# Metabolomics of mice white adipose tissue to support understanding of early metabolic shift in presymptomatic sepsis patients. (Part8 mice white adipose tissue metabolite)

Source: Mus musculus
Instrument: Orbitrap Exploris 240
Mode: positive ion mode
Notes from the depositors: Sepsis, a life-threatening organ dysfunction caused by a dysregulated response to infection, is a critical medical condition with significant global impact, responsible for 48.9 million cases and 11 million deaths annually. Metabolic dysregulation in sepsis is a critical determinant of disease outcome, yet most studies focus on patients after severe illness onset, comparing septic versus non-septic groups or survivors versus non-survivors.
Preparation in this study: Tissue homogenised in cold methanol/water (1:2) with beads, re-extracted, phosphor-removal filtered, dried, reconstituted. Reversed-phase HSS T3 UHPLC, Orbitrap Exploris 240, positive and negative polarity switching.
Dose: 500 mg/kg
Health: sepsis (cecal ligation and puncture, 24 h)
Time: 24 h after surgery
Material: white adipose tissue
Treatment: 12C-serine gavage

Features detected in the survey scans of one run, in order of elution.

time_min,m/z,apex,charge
13.80,152.107,5.2e4,-
13.81,380.337,6.1e4,-
13.81,230.890,6.0e4,-
13.82,193.970,9.4e4,-
13.82,394.352,8.1e4,-
13.82,237.185,7.6e4,-
13.82,337.932,6.5e4,-
13.82,265.253,6.3e4,-
13.82,308.279,6.0e4,-
13.84,174.962,8.9e4,-
13.84,187.133,7.5e4,-
13.84,532.710,7.4e4,-
13.84,568.442,7.2e4,-
13.85,535.335,7.3e4,-
13.85,193.159,5.8e4,-
13.85,218.211,5.7e4,-
13.85,628.379,5.6e4,-
13.86,584.473,2.7e5,1
13.86,565.855,9.3e4,-
13.86,177.956,7.3e4,-
13.86,332.289,6.7e4,-
13.86,610.184,5.3e4,-
13.87,152.969,7.6e4,-
13.87,656.494,5.4e4,-
13.87,239.127,5.2e4,-
13.88,579.361,8.3e4,-
13.88,481.891,6.9e4,-
13.88,133.959,5.3e4,-
13.89,716.437,6.5e4,-
13.90,440.268,6.0e4,-
13.90,114.055,6.0e4,-
13.90,514.789,5.8e4,-
13.91,540.447,2.9e5,1
13.91,313.310,7.6e4,-
13.91,288.290,6.7e4,-
13.91,524.416,6.2e4,-
13.91,464.431,6.2e4,-
13.91,175.096,5.5e4,-
13.92,564.359,7.3e4,-
13.92,172.170,6.7e4,-
13.92,244.227,6.4e4,-
13.92,125.107,5.5e4,-
13.95,308.295,1.1e5,-
13.95,190.988,8.7e4,-
13.95,804.490,8.0e4,-
13.95,207.174,7.1e4,-
13.95,554.411,6.9e4,-
13.95,631.392,6.8e4,-
13.95,154.123,6.7e4,-
13.95,393.297,5.7e4,-
13.95,614.483,5.3e4,-
13.96,246.863,7.6e4,-
13.96,233.175,6.7e4,-
13.96,135.102,6.2e4,-
13.96,185.154,6.1e4,-
13.96,320.920,5.7e4,-
13.96,207.159,5.6e4,-
13.96,135.969,5.6e4,-
13.97,243.195,7.6e4,-
13.97,192.008,6.7e4,-
13.97,297.242,6.2e4,-
13.97,440.869,5.6e4,-
13.98,496.421,3.3e5,1
13.98,253.142,7.0e4,-
13.98,612.468,6.8e4,-
13.98,89.964,6.5e4,-
13.98,184.133,6.4e4,-
13.98,96.044,6.3e4,-
13.98,181.987,6.2e4,-
13.98,448.350,5.9e4,-
13.99,199.133,8.2e4,-
13.99,103.050,7.1e4,-
13.99,85.101,6.8e4,-
13.99,121.954,6.0e4,-
14.01,633.280,8.6e4,-
14.01,587.868,7.4e4,-
14.01,88.022,6.9e4,-
14.01,609.882,6.5e4,-
14.01,150.113,5.9e4,-
14.01,257.248,5.9e4,-
14.01,514.789,5.7e4,-
14.02,87.084,2.4e5,-
14.02,453.397,8.3e4,-
14.02,671.236,7.8e4,-
14.02,119.086,6.1e4,-
14.02,220.935,5.3e4,-
14.02,610.184,5.3e4,-
14.03,67.054,7.0e4,-
14.03,573.358,6.6e4,-
14.03,187.096,6.5e4,-
14.03,215.126,6.4e4,-
14.03,402.358,6.4e4,-
14.03,628.379,6.0e4,-
14.03,489.315,5.9e4,-
14.06,452.395,3.0e5,-
14.06,503.799,8.2e4,-
14.06,230.183,7.9e4,-
14.06,579.361,7.9e4,-
14.06,97.101,7.1e4,-
14.06,319.284,6.7e4,-
14.06,380.301,5.5e4,-
14.07,303.289,2.5e5,-
14.07,320.316,8.6e4,-
14.07,804.490,6.4e4,-
14.07,518.813,6.2e4,-
14.07,439.380,5.8e4,-
14.08,391.342,1.2e5,-
14.08,197.117,7.2e4,-
14.08,297.242,6.9e4,-
14.08,420.405,6.3e4,-
14.08,513.417,6.2e4,-
14.08,135.080,5.7e4,-
14.08,114.055,5.5e4,-
14.09,172.170,6.3e4,-
14.09,209.138,5.8e4,-
14.09,241.142,5.7e4,-
14.09,155.118,5.3e4,-
14.10,650.307,1.0e5,-
14.10,554.410,9.6e4,-
14.10,89.085,8.6e4,-
14.10,568.442,7.7e4,-
14.10,125.032,7.4e4,-
14.10,207.174,7.3e4,-
14.10,225.111,5.8e4,-
14.11,408.368,2.0e5,1
14.11,518.369,1.1e5,-
14.11,347.125,7.5e4,-
14.12,129.048,7.5e4,-
14.13,670.233,2.4e5,-
14.13,347.316,1.5e5,-
14.13,591.496,6.5e4,-
14.13,195.101,6.2e4,-
14.13,142.123,5.8e4,-
14.13,808.586,5.6e4,-
14.14,632.277,2.2e5,-
14.14,364.342,1.5e5,-
14.14,93.070,6.8e4,-
14.14,143.107,6.7e4,-
14.14,285.206,6.2e4,-
14.15,654.259,6.0e5,-
14.15,649.303,3.2e5,-
14.15,297.279,2.0e5,-
14.15,361.222,6.2e4,-
14.16,477.301,1.0e5,-
14.16,848.516,7.8e4,-
14.16,551.345,6.8e4,-
14.16,88.039,6.1e4,-
14.16,402.358,5.7e4,-
14.16,511.328,5.6e4,-
14.18,760.463,7.3e4,-
14.18,524.416,7.2e4,-
14.18,287.269,6.4e4,-
14.19,684.203,7.7e4,-
14.19,177.956,6.9e4,-
14.19,601.374,6.6e4,-
14.19,202.144,6.3e4,-
14.19,184.133,6.0e4,-
14.19,106.086,5.4e4,-
14.20,175.036,5.9e4,-
14.20,119.086,5.8e4,-
14.20,104.071,5.5e4,-
14.21,549.455,6.0e4,-
14.21,67.054,5.7e4,-
14.22,144.102,5.3e4,-
14.23,655.262,1.7e5,-
14.23,469.295,9.3e4,2
14.23,154.123,7.5e4,-
14.23,218.211,6.1e4,-
14.23,628.379,5.9e4,-
14.23,309.241,5.3e4,-
14.24,185.154,7.7e4,-
14.24,469.329,7.1e4,-
14.24,256.300,5.5e4,-
14.24,269.174,5.3e4,-
14.24,187.096,5.3e4,-
14.25,369.384,8.5e4,-
14.25,512.415,8.4e4,-
14.25,521.772,7.0e4,-
14.25,215.126,6.7e4,-
14.26,608.385,9.6e4,-
14.26,96.044,6.9e4,-
14.27,197.117,7.8e4,-
14.27,631.393,6.7e4,-
14.27,183.174,6.7e4,-
14.27,610.185,6.6e4,-
14.27,141.001,6.5e4,-
14.27,380.301,6.0e4,-
14.27,454.767,5.7e4,-
14.27,158.118,5.7e4,-
14.29,211.094,7.6e4,-
14.29,719.703,7.4e4,-
14.29,397.272,6.0e4,-
14.30,439.379,7.7e4,-
14.30,701.410,7.0e4,-
14.30,691.351,6.8e4,-
14.31,87.085,1.2e5,-
14.31,187.133,7.0e4,-
14.31,330.009,6.9e4,-
14.31,700.261,6.7e4,-
14.31,237.221,6.3e4,-
